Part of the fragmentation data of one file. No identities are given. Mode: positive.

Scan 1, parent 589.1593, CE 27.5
| m/z | rel. int. |
|---|---|
| 56.966 | 362 |
| 98.976 | 320 |
| 140.002 | 335 |
| 181.029 | 219 |
| 242.034 | 288 |
| 260.044 | 265 |
| 283.060 | 500 |
| 301.075 | 222 |
| 319.087 | 254 |
| 324.090 | 269 |
| 342.102 | 286 |
| 445.117 | 999 |
| 487.126 | 737 |
| 589.167 | 373 |

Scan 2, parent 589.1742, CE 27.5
| m/z | rel. int. |
|---|---|
| 56.965 | 396 |
| 221.085 | 229 |
| 239.096 | 480 |
| 262.111 | 495 |
| 277.111 | 831 |
| 295.122 | 314 |
| 300.126 | 999 |
| 318.138 | 339 |
| 345.026 | 264 |
| 360.148 | 567 |
| 368.044 | 289 |
| 391.060 | 285 |
| 529.154 | 171 |
| 589.174 | 349 |

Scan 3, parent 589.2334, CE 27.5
| m/z | rel. int. |
|---|---|
| 91.055 | 219 |
| 93.112 | 219 |
| 107.049 | 310 |
| 249.745 | 225 |
| 314.158 | 245 |
| 388.459 | 212 |
| 489.116 | 319 |
| 508.838 | 239 |
| 510.953 | 294 |
| 543.228 | 307 |
| 551.415 | 227 |
| 560.204 | 312 |
| 572.204 | 999 |
| 589.229 | 692 |

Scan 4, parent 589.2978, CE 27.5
| m/z | rel. int. |
|---|---|
| 52.907 | 77 |
| 58.089 | 83 |
| 529.282 | 131 |
| 572.550 | 130 |
| 589.298 | 999 |

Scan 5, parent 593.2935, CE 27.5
| m/z | rel. int. |
|---|---|
| 224.155 | 93 |
| 270.841 | 91 |
| 384.944 | 99 |
| 414.059 | 95 |
| 414.381 | 97 |
| 593.293 | 999 |

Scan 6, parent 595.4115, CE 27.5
| m/z | rel. int. |
|---|---|
| 57.408 | 71 |
| 77.331 | 83 |
| 83.104 | 100 |
| 100.487 | 85 |
| 123.687 | 94 |
| 142.258 | 100 |
| 143.590 | 100 |
| 370.562 | 97 |
| 595.409 | 999 |

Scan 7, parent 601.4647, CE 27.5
| m/z | rel. int. |
|---|---|
| 53.646 | 15 |
| 77.147 | 18 |
| 80.375 | 16 |
| 89.060 | 18 |
| 115.374 | 18 |
| 149.562 | 19 |
| 224.674 | 19 |
| 330.040 | 25 |
| 601.464 | 999 |

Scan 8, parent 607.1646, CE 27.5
| m/z | rel. int. |
|---|---|
| 51.942 | 46 |
| 52.082 | 49 |
| 56.943 | 49 |
| 73.913 | 46 |
| 277.251 | 59 |
| 277.281 | 65 |
| 423.678 | 78 |
| 431.131 | 999 |
| 472.146 | 67 |
| 596.086 | 64 |
| 607.159 | 139 |

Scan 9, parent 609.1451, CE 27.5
| m/z | rel. int. |
|---|---|
| 55.997 | 22 |
| 58.024 | 21 |
| 58.066 | 24 |
| 70.066 | 47 |
| 86.097 | 40 |
| 153.017 | 30 |
| 204.117 | 29 |
| 239.754 | 32 |
| 271.060 | 999 |
| 271.088 | 61 |
| 433.113 | 100 |
| 447.091 | 42 |
| 475.177 | 32 |
| 481.939 | 31 |

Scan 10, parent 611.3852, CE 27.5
| m/z | rel. int. |
|---|---|
| 62.046 | 99 |
| 417.712 | 124 |
| 466.879 | 125 |
| 486.163 | 141 |
| 611.388 | 999 |

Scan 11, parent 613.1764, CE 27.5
| m/z | rel. int. |
|---|---|
| 70.066 | 997 |
| 85.029 | 490 |
| 107.049 | 470 |
| 128.083 | 426 |
| 185.123 | 304 |
| 195.029 | 312 |
| 219.029 | 999 |
| 261.040 | 601 |
| 266.159 | 330 |
| 506.485 | 333 |
| 609.894 | 408 |

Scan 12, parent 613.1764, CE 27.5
| m/z | rel. int. |
|---|---|
| 70.066 | 997 |
| 85.029 | 490 |
| 107.049 | 470 |
| 128.083 | 426 |
| 185.123 | 304 |
| 195.029 | 312 |
| 219.029 | 999 |
| 261.040 | 601 |
| 266.159 | 330 |
| 506.485 | 333 |
| 609.894 | 408 |

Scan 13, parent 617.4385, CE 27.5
| m/z | rel. int. |
|---|---|
| 198.777 | 34 |
| 305.114 | 40 |
| 462.131 | 37 |
| 603.121 | 43 |
| 617.439 | 999 |

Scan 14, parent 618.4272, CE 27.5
| m/z | rel. int. |
|---|---|
| 55.055 | 696 |
| 67.055 | 427 |
| 81.070 | 772 |
| 83.086 | 689 |
| 91.055 | 601 |
| 93.070 | 795 |
| 95.086 | 428 |
| 105.070 | 999 |
| 119.086 | 521 |
| 121.101 | 708 |
| 131.085 | 477 |
| 145.101 | 835 |
| 157.101 | 454 |
| 606.018 | 461 |

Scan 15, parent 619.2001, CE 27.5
| m/z | rel. int. |
|---|---|
| 70.066 | 122 |
| 86.097 | 64 |
| 123.873 | 42 |
| 129.103 | 47 |
| 129.882 | 41 |
| 136.854 | 38 |
| 144.018 | 45 |
| 264.002 | 46 |
| 496.355 | 46 |
| 510.211 | 47 |
| 529.666 | 47 |
| 603.962 | 48 |
| 619.199 | 999 |

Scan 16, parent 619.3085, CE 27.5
| m/z | rel. int. |
|---|---|
| 99.881 | 869 |
| 106.093 | 683 |
| 317.732 | 932 |
| 402.864 | 999 |

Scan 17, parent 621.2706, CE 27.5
| m/z | rel. int. |
|---|---|
| 189.859 | 52 |
| 231.818 | 49 |
| 419.225 | 67 |
| 431.183 | 74 |
| 446.210 | 96 |
| 447.214 | 80 |
| 517.040 | 59 |
| 533.256 | 125 |
| 561.249 | 183 |
| 562.877 | 59 |
| 593.277 | 63 |
| 621.271 | 999 |

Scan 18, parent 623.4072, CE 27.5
| m/z | rel. int. |
|---|---|
| 94.866 | 683 |
| 103.011 | 722 |
| 195.008 | 865 |
| 240.000 | 720 |
| 294.069 | 747 |
| 296.948 | 791 |
| 334.866 | 883 |
| 348.817 | 999 |
| 526.744 | 902 |

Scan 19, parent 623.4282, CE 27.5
| m/z | rel. int. |
|---|---|
| 67.055 | 54 |
| 69.071 | 84 |
| 79.055 | 66 |
| 81.070 | 57 |
| 91.055 | 58 |
| 93.070 | 65 |
| 107.086 | 71 |
| 132.133 | 53 |
| 184.073 | 65 |
| 245.881 | 58 |
| 317.209 | 76 |
| 585.153 | 70 |
| 623.428 | 999 |

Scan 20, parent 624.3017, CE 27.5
| m/z | rel. int. |
|---|---|
| 164.071 | 999 |
| 624.302 | 120 |

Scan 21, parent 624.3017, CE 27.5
| m/z | rel. int. |
|---|---|
| 164.070 | 999 |
| 624.302 | 56 |

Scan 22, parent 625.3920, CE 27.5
| m/z | rel. int. |
|---|---|
| 81.958 | 48 |
| 245.098 | 53 |
| 264.902 | 61 |
| 434.270 | 58 |
| 625.392 | 999 |

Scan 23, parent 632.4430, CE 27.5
| m/z | rel. int. |
|---|---|
| 81.070 | 601 |
| 83.086 | 556 |
| 91.055 | 607 |
| 93.070 | 986 |
| 95.049 | 599 |
| 105.070 | 999 |
| 107.086 | 490 |
| 119.086 | 991 |
| 125.096 | 498 |
| 145.101 | 632 |
| 157.101 | 517 |
| 160.088 | 570 |
| 185.117 | 481 |
| 221.153 | 591 |

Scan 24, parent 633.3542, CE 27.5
| m/z | rel. int. |
|---|---|
| 55.055 | 86 |
| 67.055 | 116 |
| 81.070 | 154 |
| 91.055 | 126 |
| 93.071 | 137 |
| 119.086 | 100 |
| 139.084 | 114 |
| 171.057 | 149 |
| 246.071 | 87 |
| 253.822 | 97 |
| 385.243 | 113 |
| 451.016 | 88 |
| 591.217 | 87 |
| 633.353 | 999 |

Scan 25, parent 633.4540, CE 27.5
| m/z | rel. int. |
|---|---|
| 55.055 | 27 |
| 67.055 | 62 |
| 79.055 | 36 |
| 81.070 | 50 |
| 91.055 | 55 |
| 93.070 | 48 |
| 95.086 | 55 |
| 105.071 | 37 |
| 107.086 | 26 |
| 145.101 | 26 |
| 155.085 | 36 |
| 537.698 | 24 |
| 545.021 | 27 |
| 633.454 | 999 |

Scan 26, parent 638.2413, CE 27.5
| m/z | rel. int. |
|---|---|
| 56.965 | 212 |
| 167.194 | 125 |
| 170.090 | 117 |
| 312.051 | 195 |
| 331.159 | 140 |
| 346.039 | 260 |
| 349.168 | 168 |
| 372.185 | 727 |
| 638.241 | 999 |

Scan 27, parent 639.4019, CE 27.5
| m/z | rel. int. |
|---|---|
| 56.982 | 371 |
| 183.140 | 476 |
| 584.485 | 580 |
| 639.402 | 999 |

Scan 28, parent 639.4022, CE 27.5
| m/z | rel. int. |
|---|---|
| 76.877 | 81 |
| 329.223 | 110 |
| 521.256 | 111 |
| 581.361 | 228 |
| 639.401 | 999 |

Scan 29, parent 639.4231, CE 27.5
| m/z | rel. int. |
|---|---|
| 81.071 | 105 |
| 93.070 | 78 |
| 118.837 | 81 |
| 163.012 | 82 |
| 334.127 | 90 |
| 639.422 | 999 |

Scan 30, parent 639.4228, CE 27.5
| m/z | rel. int. |
|---|---|
| 56.994 | 52 |
| 66.891 | 50 |
| 67.055 | 80 |
| 81.070 | 59 |
| 159.850 | 71 |
| 305.171 | 82 |
| 333.204 | 172 |
| 490.543 | 68 |
| 540.854 | 78 |
| 639.421 | 999 |

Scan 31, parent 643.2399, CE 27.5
| m/z | rel. int. |
|---|---|
| 70.066 | 999 |
| 71.070 | 223 |
| 130.935 | 305 |
| 134.061 | 397 |
| 137.060 | 424 |
| 164.814 | 296 |
| 208.779 | 323 |
| 393.082 | 343 |
| 611.218 | 469 |

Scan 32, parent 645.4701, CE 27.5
| m/z | rel. int. |
|---|---|
| 58.952 | 53 |
| 81.071 | 58 |
| 89.060 | 87 |
| 150.962 | 69 |
| 163.811 | 67 |
| 333.203 | 91 |
| 360.271 | 80 |
| 452.228 | 82 |
| 605.734 | 95 |
| 645.471 | 999 |

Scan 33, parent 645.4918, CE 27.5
| m/z | rel. int. |
|---|---|
| 93.049 | 26 |
| 133.086 | 35 |
| 195.013 | 28 |
| 580.527 | 34 |
| 645.489 | 999 |

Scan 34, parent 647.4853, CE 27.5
| m/z | rel. int. |
|---|---|
| 51.015 | 92 |
| 83.369 | 101 |
| 91.709 | 90 |
| 99.178 | 93 |
| 123.698 | 99 |
| 128.333 | 99 |
| 146.839 | 98 |
| 647.486 | 999 |

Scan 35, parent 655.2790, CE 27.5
| m/z | rel. int. |
|---|---|
| 56.966 | 999 |
| 77.543 | 356 |
| 111.171 | 400 |
| 293.401 | 504 |
| 313.715 | 470 |
| 418.154 | 682 |

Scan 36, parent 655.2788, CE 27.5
| m/z | rel. int. |
|---|---|
| 56.966 | 999 |
| 197.012 | 341 |
| 220.028 | 227 |
| 276.092 | 428 |
| 294.101 | 261 |
| 297.063 | 286 |
| 302.071 | 309 |
| 317.119 | 190 |
| 320.080 | 400 |
| 343.096 | 541 |
| 362.090 | 179 |
| 377.126 | 350 |
| 395.138 | 336 |
| 418.154 | 969 |

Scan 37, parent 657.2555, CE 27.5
| m/z | rel. int. |
|---|---|
| 69.961 | 319 |
| 86.097 | 396 |
| 100.004 | 427 |
| 193.817 | 385 |
| 285.125 | 430 |
| 305.092 | 750 |
| 339.139 | 427 |
| 355.030 | 408 |
| 525.584 | 412 |
| 607.221 | 999 |

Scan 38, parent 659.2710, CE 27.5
| m/z | rel. int. |
|---|---|
| 146.060 | 300 |
| 172.039 | 624 |
| 204.066 | 436 |
| 243.113 | 278 |
| 279.113 | 738 |
| 285.125 | 306 |
| 287.102 | 282 |
| 303.133 | 639 |
| 307.107 | 287 |
| 311.140 | 297 |
| 325.118 | 668 |
| 339.134 | 320 |
| 609.235 | 999 |
| 627.241 | 237 |

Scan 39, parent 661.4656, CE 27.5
| m/z | rel. int. |
|---|---|
| 56.059 | 24 |
| 73.017 | 24 |
| 74.042 | 24 |
| 88.087 | 27 |
| 299.243 | 33 |
| 399.672 | 34 |
| 565.113 | 34 |
| 619.874 | 36 |
| 661.464 | 999 |

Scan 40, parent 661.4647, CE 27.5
| m/z | rel. int. |
|---|---|
| 77.284 | 91 |
| 86.893 | 87 |
| 139.195 | 94 |
| 304.471 | 116 |
| 661.465 | 999 |

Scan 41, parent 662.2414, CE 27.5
| m/z | rel. int. |
|---|---|
| 56.965 | 448 |
| 62.905 | 573 |
| 63.951 | 490 |
| 76.002 | 515 |
| 156.807 | 564 |
| 158.011 | 562 |
| 175.054 | 607 |
| 267.232 | 682 |
| 346.040 | 999 |
| 387.067 | 975 |
| 396.185 | 956 |
| 540.373 | 727 |
| 662.243 | 830 |

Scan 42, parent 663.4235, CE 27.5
| m/z | rel. int. |
|---|---|
| 57.071 | 93 |
| 94.092 | 48 |
| 148.195 | 59 |
| 221.264 | 68 |
| 289.688 | 67 |
| 296.912 | 71 |
| 509.036 | 70 |
| 551.252 | 76 |
| 607.386 | 71 |
| 663.423 | 999 |

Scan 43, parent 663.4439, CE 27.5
| m/z | rel. int. |
|---|---|
| 60.037 | 68 |
| 68.822 | 63 |
| 70.386 | 67 |
| 111.692 | 76 |
| 227.978 | 85 |
| 663.444 | 999 |

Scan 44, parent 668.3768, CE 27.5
| m/z | rel. int. |
|---|---|
| 57.071 | 544 |
| 59.050 | 115 |
| 87.045 | 77 |
| 89.061 | 115 |
| 103.039 | 999 |
| 103.076 | 92 |
| 143.051 | 88 |
| 155.027 | 179 |
| 267.150 | 622 |
| 311.179 | 290 |
| 343.406 | 89 |
| 355.206 | 165 |
| 359.779 | 92 |

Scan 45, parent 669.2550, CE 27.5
| m/z | rel. int. |
|---|---|
| 120.045 | 101 |
| 120.081 | 72 |
| 148.076 | 86 |
| 162.055 | 178 |
| 265.098 | 86 |
| 267.113 | 68 |
| 311.102 | 63 |
| 456.156 | 181 |
| 591.224 | 168 |
| 601.225 | 60 |
| 619.221 | 167 |
| 637.229 | 676 |
| 651.241 | 164 |
| 669.254 | 999 |

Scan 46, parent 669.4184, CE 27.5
| m/z | rel. int. |
|---|---|
| 51.978 | 46 |
| 56.942 | 51 |
| 136.956 | 61 |
| 171.064 | 106 |
| 193.918 | 67 |
| 268.266 | 63 |
| 289.758 | 77 |
| 358.126 | 71 |
| 425.871 | 74 |
| 477.324 | 87 |
| 669.420 | 999 |

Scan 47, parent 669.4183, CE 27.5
| m/z | rel. int. |
|---|---|
| 57.071 | 127 |
| 67.055 | 122 |
| 73.029 | 91 |
| 91.039 | 91 |
| 95.086 | 91 |
| 97.029 | 93 |
| 109.101 | 81 |
| 160.812 | 82 |
| 284.330 | 89 |
| 305.249 | 82 |
| 376.242 | 87 |
| 646.631 | 91 |
| 663.957 | 113 |
| 669.419 | 999 |

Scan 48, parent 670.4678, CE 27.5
| m/z | rel. int. |
|---|---|
| 50.579 | 20 |
| 91.055 | 51 |
| 95.180 | 28 |
| 96.520 | 24 |
| 119.086 | 999 |
| 152.695 | 28 |
| 337.612 | 38 |

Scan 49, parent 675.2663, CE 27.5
| m/z | rel. int. |
|---|---|
| 70.066 | 485 |
| 85.070 | 393 |
| 135.071 | 487 |
| 179.031 | 525 |
| 179.944 | 469 |
| 243.111 | 514 |
| 287.100 | 557 |
| 297.121 | 527 |
| 303.135 | 913 |
| 347.272 | 490 |
| 474.166 | 707 |
| 607.212 | 595 |
| 625.232 | 999 |

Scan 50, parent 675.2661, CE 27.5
| m/z | rel. int. |
|---|---|
| 93.071 | 179 |
| 120.082 | 186 |
| 148.075 | 341 |
| 172.039 | 430 |
| 204.065 | 714 |
| 255.112 | 307 |
| 259.107 | 879 |
| 279.114 | 161 |
| 301.118 | 999 |
| 307.107 | 386 |
| 319.129 | 785 |
| 337.141 | 178 |
| 339.134 | 800 |
| 341.152 | 173 |

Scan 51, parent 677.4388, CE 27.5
| m/z | rel. int. |
|---|---|
| 54.967 | 110 |
| 64.024 | 105 |
| 83.072 | 116 |
| 143.918 | 124 |
| 221.096 | 154 |
| 250.060 | 152 |
| 514.682 | 183 |
| 677.436 | 999 |

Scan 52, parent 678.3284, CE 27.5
| m/z | rel. int. |
|---|---|
| 107.086 | 131 |
| 175.996 | 164 |
| 184.073 | 178 |
| 206.886 | 160 |
| 329.038 | 178 |
| 385.710 | 189 |
| 485.237 | 248 |
| 515.246 | 308 |
| 531.240 | 196 |
| 559.232 | 512 |
| 591.259 | 500 |
| 658.187 | 199 |
| 678.330 | 999 |

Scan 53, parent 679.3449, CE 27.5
| m/z | rel. int. |
|---|---|
| 58.898 | 50 |
| 75.900 | 61 |
| 107.903 | 59 |
| 160.072 | 62 |
| 298.177 | 65 |
| 305.008 | 70 |
| 471.992 | 72 |
| 679.344 | 999 |

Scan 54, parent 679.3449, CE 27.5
| m/z | rel. int. |
|---|---|
| 148.105 | 230 |
| 252.736 | 303 |
| 567.207 | 278 |
| 679.337 | 999 |

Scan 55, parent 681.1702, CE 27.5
| m/z | rel. int. |
|---|---|
| 70.066 | 780 |
| 194.119 | 435 |
| 248.023 | 524 |
| 291.763 | 478 |
| 313.038 | 519 |
| 331.050 | 430 |
| 336.054 | 777 |
| 354.065 | 773 |
| 377.081 | 486 |
| 382.237 | 413 |
| 433.776 | 426 |
| 550.219 | 503 |
| 625.976 | 491 |
| 644.162 | 999 |

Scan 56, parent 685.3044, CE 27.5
| m/z | rel. int. |
|---|---|
| 88.908 | 143 |
| 140.988 | 185 |
| 190.819 | 175 |
| 321.176 | 201 |
| 345.670 | 168 |
| 458.394 | 204 |
| 523.251 | 337 |
| 644.729 | 227 |
| 685.305 | 999 |

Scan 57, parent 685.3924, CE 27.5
| m/z | rel. int. |
|---|---|
| 91.919 | 124 |
| 167.110 | 134 |
| 311.125 | 130 |
| 685.392 | 999 |

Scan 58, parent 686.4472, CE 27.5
| m/z | rel. int. |
|---|---|
| 55.055 | 503 |
| 67.055 | 814 |
| 79.055 | 579 |
| 81.071 | 999 |
| 87.048 | 342 |
| 91.055 | 480 |
| 93.070 | 683 |
| 95.086 | 500 |
| 105.070 | 744 |
| 119.086 | 504 |
| 227.092 | 507 |
| 300.725 | 464 |
| 314.229 | 447 |
| 489.357 | 558 |

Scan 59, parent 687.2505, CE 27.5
| m/z | rel. int. |
|---|---|
| 70.066 | 313 |
| 164.070 | 182 |
| 170.195 | 183 |
| 200.070 | 288 |
| 215.118 | 219 |
| 243.113 | 308 |
| 245.093 | 488 |
| 257.092 | 215 |
| 271.107 | 322 |
| 287.100 | 185 |
| 329.739 | 215 |
| 335.125 | 999 |
| 566.184 | 231 |
| 678.136 | 232 |

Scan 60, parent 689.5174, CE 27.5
| m/z | rel. int. |
|---|---|
| 89.061 | 62 |
| 105.052 | 54 |
| 153.807 | 57 |
| 298.689 | 64 |
| 349.403 | 74 |
| 460.953 | 70 |
| 671.502 | 76 |
| 689.517 | 999 |

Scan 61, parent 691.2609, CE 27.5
| m/z | rel. int. |
|---|---|
| 61.083 | 352 |
| 67.052 | 429 |
| 73.931 | 388 |
| 108.123 | 443 |
| 178.050 | 853 |
| 221.277 | 501 |
| 267.115 | 713 |
| 285.126 | 999 |
| 306.063 | 866 |
| 556.083 | 621 |
| 595.646 | 523 |

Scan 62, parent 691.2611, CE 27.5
| m/z | rel. int. |
|---|---|
| 172.039 | 96 |
| 186.092 | 79 |
| 203.118 | 109 |
| 204.066 | 122 |
| 213.103 | 46 |
| 214.086 | 166 |
| 215.081 | 72 |
| 255.113 | 68 |
| 259.108 | 999 |
| 273.125 | 54 |
| 301.118 | 599 |
| 319.129 | 996 |
| 337.140 | 186 |
| 674.358 | 44 |

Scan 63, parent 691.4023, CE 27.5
| m/z | rel. int. |
|---|---|
| 85.029 | 229 |
| 97.028 | 165 |
| 249.088 | 197 |
| 287.331 | 167 |
| 407.117 | 182 |
| 472.751 | 181 |
| 518.024 | 179 |
| 691.404 | 999 |

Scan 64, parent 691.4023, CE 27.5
| m/z | rel. int. |
|---|---|
| 67.055 | 282 |
| 69.071 | 113 |
| 97.029 | 170 |
| 98.096 | 121 |
| 102.045 | 131 |
| 159.072 | 141 |
| 548.554 | 193 |
| 691.404 | 999 |

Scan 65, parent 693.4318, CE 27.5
| m/z | rel. int. |
|---|---|
| 75.883 | 78 |
| 93.921 | 69 |
| 93.927 | 77 |
| 197.832 | 83 |
| 217.094 | 82 |
| 310.782 | 90 |
| 335.186 | 154 |
| 391.210 | 124 |
| 693.434 | 999 |

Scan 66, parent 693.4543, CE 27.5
| m/z | rel. int. |
|---|---|
| 67.055 | 22 |
| 97.940 | 23 |
| 526.709 | 34 |
| 693.455 | 999 |

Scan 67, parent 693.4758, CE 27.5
| m/z | rel. int. |
|---|---|
| 167.218 | 53 |
| 264.282 | 58 |
| 356.360 | 59 |
| 547.906 | 75 |
| 693.475 | 999 |

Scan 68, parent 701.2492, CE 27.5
| m/z | rel. int. |
|---|---|
| 50.081 | 111 |
| 70.096 | 120 |
| 86.096 | 164 |
| 157.891 | 176 |
| 158.924 | 170 |
| 340.784 | 216 |
| 391.663 | 211 |
| 404.091 | 217 |
| 416.093 | 277 |
| 448.116 | 331 |
| 544.181 | 274 |
| 666.879 | 245 |
| 701.248 | 999 |

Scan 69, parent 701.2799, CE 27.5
| m/z | rel. int. |
|---|---|
| 86.098 | 289 |
| 179.057 | 428 |
| 286.736 | 413 |
| 384.436 | 377 |
| 534.462 | 396 |
| 669.247 | 999 |
| 701.275 | 707 |

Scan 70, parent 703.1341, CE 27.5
| m/z | rel. int. |
|---|---|
| 66.884 | 523 |
| 184.004 | 622 |
| 582.102 | 999 |

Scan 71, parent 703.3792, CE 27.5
| m/z | rel. int. |
|---|---|
| 155.069 | 59 |
| 171.062 | 60 |
| 199.095 | 68 |
| 408.350 | 56 |
| 545.916 | 65 |
| 703.377 | 999 |

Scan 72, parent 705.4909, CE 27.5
| m/z | rel. int. |
|---|---|
| 58.066 | 106 |
| 81.943 | 44 |
| 236.149 | 68 |
| 689.400 | 55 |
| 692.035 | 62 |
| 705.486 | 999 |

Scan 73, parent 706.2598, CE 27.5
| m/z | rel. int. |
|---|---|
| 61.011 | 34 |
| 75.027 | 20 |
| 136.062 | 999 |
| 298.097 | 215 |

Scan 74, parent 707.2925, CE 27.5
| m/z | rel. int. |
|---|---|
| 134.060 | 450 |
| 199.855 | 383 |
| 206.982 | 388 |
| 339.090 | 390 |
| 339.130 | 502 |
| 359.888 | 404 |
| 408.028 | 481 |
| 431.676 | 524 |
| 550.215 | 999 |

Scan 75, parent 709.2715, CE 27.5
| m/z | rel. int. |
|---|---|
| 134.060 | 56 |
| 152.070 | 51 |
| 172.040 | 108 |
| 203.118 | 56 |
| 204.065 | 147 |
| 214.087 | 90 |
| 228.100 | 62 |
| 231.113 | 58 |
| 255.113 | 74 |
| 259.107 | 879 |
| 301.118 | 655 |
| 319.128 | 999 |
| 323.102 | 54 |
| 337.139 | 234 |

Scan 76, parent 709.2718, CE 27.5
| m/z | rel. int. |
|---|---|
| 158.060 | 327 |
| 218.081 | 999 |
| 236.094 | 156 |
| 242.068 | 123 |
| 250.107 | 910 |
| 257.055 | 111 |
| 257.091 | 252 |
| 267.076 | 185 |
| 285.087 | 208 |
| 303.098 | 534 |
| 339.134 | 246 |
| 357.143 | 191 |
| 371.165 | 130 |
| 534.184 | 129 |

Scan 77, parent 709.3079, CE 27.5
| m/z | rel. int. |
|---|---|
| 70.066 | 375 |
| 128.064 | 221 |
| 339.133 | 317 |
| 368.833 | 260 |
| 427.810 | 293 |
| 474.203 | 379 |
| 502.197 | 621 |
| 520.205 | 999 |
| 552.234 | 608 |

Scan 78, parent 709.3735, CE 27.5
| m/z | rel. int. |
|---|---|
| 56.966 | 100 |
| 98.976 | 326 |
| 116.986 | 271 |
| 134.996 | 121 |
| 137.060 | 398 |
| 140.002 | 254 |
| 158.013 | 193 |
| 181.028 | 150 |
| 226.112 | 59 |
| 235.027 | 286 |
| 253.038 | 311 |
| 276.054 | 568 |
| 404.174 | 999 |
| 445.199 | 75 |

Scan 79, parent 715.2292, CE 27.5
| m/z | rel. int. |
|---|---|
| 68.018 | 307 |
| 70.066 | 711 |
| 86.097 | 403 |
| 133.859 | 417 |
| 144.074 | 418 |
| 154.961 | 407 |
| 203.897 | 420 |
| 211.915 | 440 |
| 683.206 | 883 |
| 715.231 | 999 |

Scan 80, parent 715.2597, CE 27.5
| m/z | rel. int. |
|---|---|
| 66.018 | 73 |
| 72.928 | 72 |
| 77.907 | 79 |
| 179.056 | 340 |
| 239.170 | 108 |
| 245.291 | 87 |
| 384.414 | 111 |
| 402.474 | 95 |
| 597.833 | 122 |
| 683.229 | 999 |
| 715.257 | 594 |

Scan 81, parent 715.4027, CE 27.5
| m/z | rel. int. |
|---|---|
| 61.029 | 72 |
| 67.055 | 93 |
| 73.029 | 85 |
| 79.055 | 134 |
| 81.071 | 126 |
| 85.029 | 102 |
| 93.070 | 70 |
| 95.085 | 73 |
| 97.029 | 110 |
| 101.024 | 65 |
| 465.209 | 88 |
| 491.263 | 119 |
| 533.535 | 70 |
| 715.403 | 999 |

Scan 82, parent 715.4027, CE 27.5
| m/z | rel. int. |
|---|---|
| 53.043 | 103 |
| 61.030 | 125 |
| 79.055 | 94 |
| 81.071 | 154 |
| 91.055 | 184 |
| 108.986 | 111 |
| 150.116 | 119 |
| 216.950 | 121 |
| 277.772 | 134 |
| 284.206 | 139 |
| 381.983 | 129 |
| 553.559 | 142 |
| 715.400 | 999 |

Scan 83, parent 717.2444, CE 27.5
| m/z | rel. int. |
|---|---|
| 250.831 | 450 |
| 255.233 | 477 |
| 298.762 | 472 |
| 699.228 | 941 |
| 717.241 | 999 |

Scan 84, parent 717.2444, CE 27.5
| m/z | rel. int. |
|---|---|
| 250.831 | 450 |
| 255.233 | 477 |
| 298.762 | 472 |
| 699.228 | 941 |
| 717.241 | 999 |

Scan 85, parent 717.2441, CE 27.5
| m/z | rel. int. |
|---|---|
| 309.125 | 97 |
| 334.122 | 105 |
| 351.067 | 90 |
| 367.098 | 141 |
| 404.090 | 129 |
| 416.091 | 179 |
| 448.121 | 320 |
| 516.282 | 101 |
| 560.170 | 380 |
| 601.196 | 146 |
| 617.407 | 100 |
| 625.190 | 161 |
| 685.224 | 266 |
| 717.248 | 999 |

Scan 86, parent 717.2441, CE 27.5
| m/z | rel. int. |
|---|---|
| 309.125 | 97 |
| 334.122 | 105 |
| 351.067 | 90 |
| 367.098 | 141 |
| 404.090 | 129 |
| 416.091 | 179 |
| 448.121 | 320 |
| 516.282 | 101 |
| 560.170 | 380 |
| 601.196 | 146 |
| 617.407 | 100 |
| 625.190 | 161 |
| 685.224 | 266 |
| 717.248 | 999 |

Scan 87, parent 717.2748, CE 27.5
| m/z | rel. int. |
|---|---|
| 70.066 | 63 |
| 83.011 | 97 |
| 158.081 | 58 |
| 180.063 | 193 |
| 347.100 | 54 |
| 375.093 | 55 |
| 458.950 | 49 |
| 510.163 | 313 |
| 528.172 | 653 |
| 542.180 | 61 |
| 560.200 | 999 |
| 569.203 | 78 |
| 685.249 | 202 |
| 717.272 | 299 |

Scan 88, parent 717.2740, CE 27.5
| m/z | rel. int. |
|---|---|
| 148.037 | 118 |
| 179.055 | 470 |
| 204.063 | 72 |
| 345.141 | 107 |
| 359.100 | 87 |
| 484.185 | 135 |
| 528.176 | 83 |
| 560.203 | 72 |
| 667.231 | 80 |
| 685.248 | 999 |
| 686.245 | 81 |
| 699.253 | 90 |
| 702.605 | 68 |
| 717.276 | 945 |

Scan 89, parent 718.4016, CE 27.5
| m/z | rel. int. |
|---|---|
| 61.029 | 675 |
| 85.029 | 675 |
| 91.039 | 698 |
| 117.097 | 735 |
| 219.067 | 991 |
| 220.076 | 683 |
| 453.814 | 999 |
| 506.204 | 871 |
| 608.936 | 906 |

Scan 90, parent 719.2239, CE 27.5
| m/z | rel. int. |
|---|---|
| 50.032 | 422 |
| 64.024 | 351 |
| 70.066 | 695 |
| 100.099 | 382 |
| 103.126 | 398 |
| 138.929 | 501 |
| 217.807 | 509 |
| 249.188 | 426 |
| 325.037 | 470 |
| 505.666 | 583 |
| 621.098 | 500 |
| 675.230 | 999 |

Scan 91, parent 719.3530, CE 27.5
| m/z | rel. int. |
|---|---|
| 63.921 | 56 |
| 169.926 | 71 |
| 249.017 | 80 |
| 264.142 | 88 |
| 279.861 | 91 |
| 335.733 | 76 |
| 552.238 | 86 |
| 719.354 | 999 |

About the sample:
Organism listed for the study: Marchantia polymorpha
MS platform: Q Exactive
Title: Reference metabolome of Marchantia polymorpha, several tissues, redundant spectra removed
